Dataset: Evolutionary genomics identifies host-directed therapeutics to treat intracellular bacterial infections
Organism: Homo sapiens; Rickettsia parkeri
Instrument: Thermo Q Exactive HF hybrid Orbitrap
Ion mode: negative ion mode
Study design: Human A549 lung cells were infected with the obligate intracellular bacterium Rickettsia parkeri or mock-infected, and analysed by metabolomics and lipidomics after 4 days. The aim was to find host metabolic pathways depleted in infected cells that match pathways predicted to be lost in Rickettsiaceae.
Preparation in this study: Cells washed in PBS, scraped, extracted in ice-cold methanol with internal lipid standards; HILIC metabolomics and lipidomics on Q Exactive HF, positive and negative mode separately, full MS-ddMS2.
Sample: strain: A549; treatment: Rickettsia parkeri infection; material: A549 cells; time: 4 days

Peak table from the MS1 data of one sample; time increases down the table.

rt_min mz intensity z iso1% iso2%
7.26 1081.7493 2.2e5 1 68 51
7.27 875.6921 6.1e5 1 62 -
7.27 632.4935 2.7e5 - - -
7.27 810.6037 2.4e5 1 58 -
7.27 792.5931 2.0e5 1 53 -
7.28 655.5434 7.2e5 1 18 -
7.28 903.6428 3.4e5 - - -
7.28 968.6555 3.4e5 - - -
7.28 894.6213 2.8e5 1 51 -
7.28 982.7233 1.7e5 - - -
7.28 690.6058 1.7e5 - - -
7.28 910.6998 5.4e5 1 56 -
7.28 693.5806 3.6e5 1 39 -
7.28 976.7034 2.2e5 1 76 -
7.29 679.5091 1.6e6 1 52 42
7.29 301.7891 4.9e5 - - -
7.29 697.5443 3.7e5 - - -
7.29 748.3673 2.0e5 - - -
7.29 994.6759 1.8e5 1 78 -
7.30 913.6753 1.1e6 1 41 -
7.30 696.5726 9.3e5 - - -
7.30 501.4684 3.3e5 - - -
7.30 981.7184 3.1e5 - - -
7.30 969.6609 2.7e5 - - -
7.30 832.6459 2.5e5 - - -
7.30 1180.7947 2.3e5 1 77 -
7.30 671.5594 2.1e5 - - -
7.30 938.6562 2.1e5 - - -
7.30 983.6765 1.9e5 - - -
7.30 445.2605 1.8e5 - - -
7.30 732.5447 1.8e5 1 64 -
7.31 747.5757 9.3e5 1 35 -
7.31 966.6883 8.6e5 1 45 -
7.31 863.6438 7.7e5 - - -
7.31 720.6168 7.1e5 - - -
7.31 804.5922 6.6e5 - - -
7.31 952.6683 4.2e5 - - -
7.31 613.5534 4.1e5 - - -
7.31 660.5950 4.1e5 - - -
7.31 904.6498 1.8e5 - - -
